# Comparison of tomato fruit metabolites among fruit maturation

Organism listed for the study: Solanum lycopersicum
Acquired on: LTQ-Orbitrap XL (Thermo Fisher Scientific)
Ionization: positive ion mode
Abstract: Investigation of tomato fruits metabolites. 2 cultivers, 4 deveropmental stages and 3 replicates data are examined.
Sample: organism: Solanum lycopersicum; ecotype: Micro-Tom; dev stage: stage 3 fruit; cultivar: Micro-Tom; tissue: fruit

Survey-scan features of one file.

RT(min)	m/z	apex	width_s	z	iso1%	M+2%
24.43	1345.628	5.6e4	10	-	-	-
24.43	151.407	5.5e4	8	-	-	-
24.47	1232.624	8.4e4	29	1	59	23
24.47	1197.591	7.9e4	20	1	63	24
24.50	607.812	5.5e4	25	-	-	-
24.54	634.395	3.4e5	12	1	43	8
24.54	1090.543	3.0e5	12	1	53	19
24.54	554.288	2.5e5	12	2	54	-
24.54	1330.636	1.1e5	26	1	48	-
24.54	472.342	6.0e4	10	-	-	-
24.57	526.785	1.1e5	19	-	-	-
24.60	811.418	1.7e5	279	-	-	-
24.63	893.511	2.9e5	11	1	48	13
24.63	683.846	2.6e5	11	2	76	-
24.63	1365.672	1.8e5	26	1	67	32
24.63	731.458	1.6e5	9	1	38	-
24.63	720.344	7.2e4	18	1	40	-
24.63	875.491	4.6e4	25	-	-	-
24.66	691.852	1.5e5	31	1	18	-
24.66	711.432	9.2e4	26	1	44	-
24.66	588.353	9.1e4	11	1	32	-
24.66	900.495	8.9e4	11	1	45	-
24.66	527.287	7.4e4	17	-	-	-
24.66	155.107	7.1e4	392	-	-	-
24.66	531.267	6.9e4	8	2	41	-
24.66	1066.543	6.8e4	9	1	58	-
24.69	673.833	4.2e5	19	2	67	-
24.69	1329.633	1.7e5	24	-	-	-
24.69	1044.501	1.4e5	11	1	58	18
24.69	638.281	8.5e4	12	1	31	-
24.72	873.485	2.8e5	25	1	54	-
24.72	692.354	5.2e4	21	2	49	-
24.75	758.381	8.6e4	18	-	-	-
24.75	521.129	7.4e4	11	-	-	-
24.78	636.411	1.6e5	13	1	35	-
24.78	570.301	1.1e5	12	2	58	-
24.78	923.366	7.3e4	10	2	134	-
24.78	1122.570	7.1e4	16	1	54	-
24.78	167.013	5.6e4	240	-	-	-
24.80	158.003	1.5e5	266	-	-	-
24.80	923.617	1.0e5	10	2	97	-
24.82	539.301	1.3e5	11	2	69	-
24.82	327.501	5.1e4	34	-	-	-
24.82	538.293	4.5e4	9	2	62	-
24.85	114.838	3.2e5	9	-	-	-
24.85	738.442	2.0e5	11	1	42	-
24.85	369.725	1.4e5	11	2	51	-
24.85	527.763	1.3e5	9	2	54	-
24.85	114.950	8.8e4	7	-	-	-
24.85	594.400	7.2e4	10	1	33	-
24.87	435.746	2.5e5	11	2	69	-
24.87	516.772	2.2e5	9	2	46	-
24.87	870.485	1.7e5	9	1	43	-
24.87	450.751	1.2e5	11	2	58	-
24.87	354.719	7.5e4	12	2	40	-
24.87	442.280	7.2e4	14	-	-	-
24.87	534.291	6.5e4	10	2	45	-
24.87	708.432	5.8e4	7	-	-	-
24.87	543.732	4.7e4	8	-	-	-
24.87	288.698	4.7e4	8	-	-	-
24.91	619.208	1.4e5	31	1	23	-
24.91	259.081	7.7e4	16	-	-	-
24.91	1279.048	6.6e4	13	-	-	-
24.91	1093.967	5.2e4	14	-	-	-
24.91	535.750	4.9e4	8	-	-	-
24.94	1017.764	3.0e5	13	1	28	-
24.94	588.265	2.9e5	12	1	26	-
24.94	1091.534	2.6e5	12	-	-	-
24.94	1017.630	2.1e5	11	3	109	-
24.94	1090.675	2.1e5	12	1	73	-
24.94	1018.030	1.8e5	11	1	38	-
24.94	954.279	1.7e5	13	-	-	-
24.94	1175.574	1.2e5	12	-	-	-
24.94	1017.496	1.2e5	6	-	-	-
24.94	954.028	1.1e5	12	-	-	-
24.94	898.263	9.9e4	9	-	-	-
24.94	1093.034	9.1e4	11	1	63	-
24.94	1174.574	7.9e4	16	-	-	-
24.94	1277.711	7.7e4	13	-	-	-
24.94	755.365	6.7e4	7	2	67	-
24.94	1176.960	6.3e4	13	1	91	-
24.94	1392.410	5.7e4	9	1	103	-
24.94	199.281	5.6e4	23	-	-	-
24.94	1277.877	5.5e4	17	-	-	-
24.94	1279.217	5.4e4	9	-	-	-
24.94	1180.812	5.4e4	9	-	-	-
24.94	1175.881	4.8e4	12	-	-	-
24.94	1388.951	4.5e4	9	-	-	-
24.96	1090.317	3.7e5	9	1	15	-
24.96	1090.174	3.4e5	7	-	-	-
24.96	607.320	3.2e5	17	2	57	-
24.96	1017.697	3.0e5	9	-	-	-
24.96	1090.461	2.8e5	9	-	-	-
24.96	1090.603	2.3e5	8	1	43	-
24.96	1090.747	1.9e5	8	1	79	81
24.96	954.153	1.7e5	9	-	-	-
24.96	1174.188	1.7e5	13	-	-	-
24.96	1271.869	1.6e5	8	-	-	-
24.96	1174.417	1.4e5	10	1	77	-
24.96	1273.204	1.3e5	12	-	-	-
24.96	1018.098	1.2e5	12	-	-	-
24.96	1273.456	1.2e5	9	-	-	-
24.96	1176.807	1.1e5	11	-	-	-
24.96	1277.627	1.0e5	11	-	-	-
24.96	1178.271	1.0e5	8	-	-	-
24.96	1389.133	1.0e5	9	-	-	-
24.96	1274.625	9.4e4	11	-	-	-
24.96	1173.956	8.9e4	13	-	-	-
24.96	1274.874	8.7e4	9	-	-	-
24.96	954.593	8.5e4	6	-	-	-
24.96	1389.041	7.5e4	13	-	-	-
24.96	1274.710	7.2e4	13	-	-	-
24.96	1392.136	7.0e4	9	-	-	-
24.96	1090.889	6.5e4	9	2	109	-
24.96	1276.126	6.3e4	13	-	-	-
24.96	1387.309	6.3e4	6	-	-	-
24.96	1392.225	6.0e4	13	-	-	-
24.96	1388.767	5.4e4	6	-	-	-
24.96	1096.181	5.3e4	8	-	-	-
24.96	575.358	5.1e4	8	-	-	-
24.96	1092.822	5.1e4	19	-	-	-
24.96	1177.190	5.0e4	10	1	113	-
24.96	1271.617	4.6e4	13	2	181	-
24.96	1273.957	4.5e4	13	-	-	-
24.96	255.159	4.5e4	152	-	-	-
24.98	1090.245	3.5e5	8	-	-	-
24.98	1096.554	2.9e5	11	1	75	-
24.98	1090.388	2.4e5	11	1	29	-
24.98	1090.532	2.2e5	13	-	-	-
24.98	1174.342	2.0e5	9	1	56	-
24.98	1174.110	1.9e5	11	-	-	-
24.98	954.216	1.9e5	8	-	-	-
24.98	1017.563	1.7e5	13	3	169	-
24.98	1174.032	1.6e5	13	-	-	-
24.98	1018.164	1.5e5	6	-	-	-
24.98	1174.264	1.5e5	11	1	54	-
24.98	954.341	1.4e5	15	-	-	-
24.98	1173.880	1.3e5	4	-	-	-
24.98	899.464	1.2e5	11	1	45	-
24.98	1273.287	1.1e5	9	-	-	-
24.98	898.027	1.0e5	10	-	-	-
24.98	1175.728	1.0e5	11	1	81	-
24.98	1274.790	1.0e5	8	-	-	-
24.98	1176.884	8.7e4	17	-	-	-
24.98	1271.703	8.6e4	9	3	148	-
24.98	1175.652	8.2e4	15	-	-	-
24.98	1387.403	7.7e4	13	-	-	-
24.98	953.966	7.6e4	9	2	145	-
24.98	1177.038	7.6e4	8	1	69	-
24.98	1018.899	7.2e4	9	-	-	-
24.98	413.305	7.1e4	9	-	-	-
24.98	1275.042	6.7e4	13	1	65	-
24.98	898.086	6.7e4	16	-	-	-
24.98	1094.253	6.4e4	16	-	-	-
24.98	1272.455	5.6e4	8	-	-	-
24.98	1095.396	5.5e4	15	-	-	-
24.98	327.497	5.5e4	24	-	-	-
24.98	1388.860	5.4e4	9	-	-	-
24.98	1093.894	5.3e4	13	-	-	-
24.98	1278.963	5.3e4	10	-	-	-
24.98	1390.587	4.9e4	9	-	-	-
24.98	1175.805	4.5e4	8	-	-	-
25.01	1017.831	3.2e5	11	1	18	-
25.01	1174.496	2.3e5	8	1	60	-
25.01	954.404	1.5e5	10	-	-	-
25.01	1273.372	1.1e5	11	-	-	-
25.01	954.529	8.6e4	14	-	-	-
25.01	898.145	8.6e4	11	-	-	-
25.01	1090.103	8.2e4	15	-	-	-
25.01	898.204	8.2e4	11	-	-	-
25.01	1090.818	8.0e4	15	2	69	-
25.01	1393.685	7.9e4	7	-	-	-
25.01	1272.204	7.2e4	12	-	-	-
25.01	898.322	7.1e4	16	-	-	-
25.01	1277.795	7.0e4	14	-	-	-
25.01	898.381	6.9e4	15	-	-	-
25.01	1273.538	6.3e4	9	1	82	-
25.01	1018.964	6.1e4	19	-	-	-
25.01	1273.618	5.8e4	13	-	-	-
25.01	1273.706	5.2e4	8	-	-	-
25.01	1278.877	5.2e4	15	-	-	-
25.01	781.261	4.7e4	21	-	-	-
25.01	1178.117	4.6e4	14	-	-	-
25.04	1271.952	9.0e4	14	3	126	-
25.04	1091.820	8.3e4	9	-	-	-
25.04	1276.294	8.2e4	13	-	-	-
25.04	1276.208	7.1e4	13	3	117	-
25.04	1277.545	6.4e4	15	-	-	-
25.04	1019.099	5.6e4	11	-	-	-
25.04	1390.498	5.0e4	15	-	-	-
25.07	577.374	2.8e5	10	1	32	-
25.07	195.088	2.5e5	38	-	-	-
25.07	1099.071	2.2e5	9	-	-	-
25.07	122.064	1.1e5	9	-	-	-
25.07	118.171	1.0e5	9	-	-	-
25.07	1176.653	8.8e4	10	-	-	-
25.07	1092.965	7.7e4	13	-	-	-
25.07	1196.606	7.3e4	17	1	78	-
25.07	1276.459	6.5e4	11	-	-	-
25.07	1066.539	5.7e4	7	-	-	-
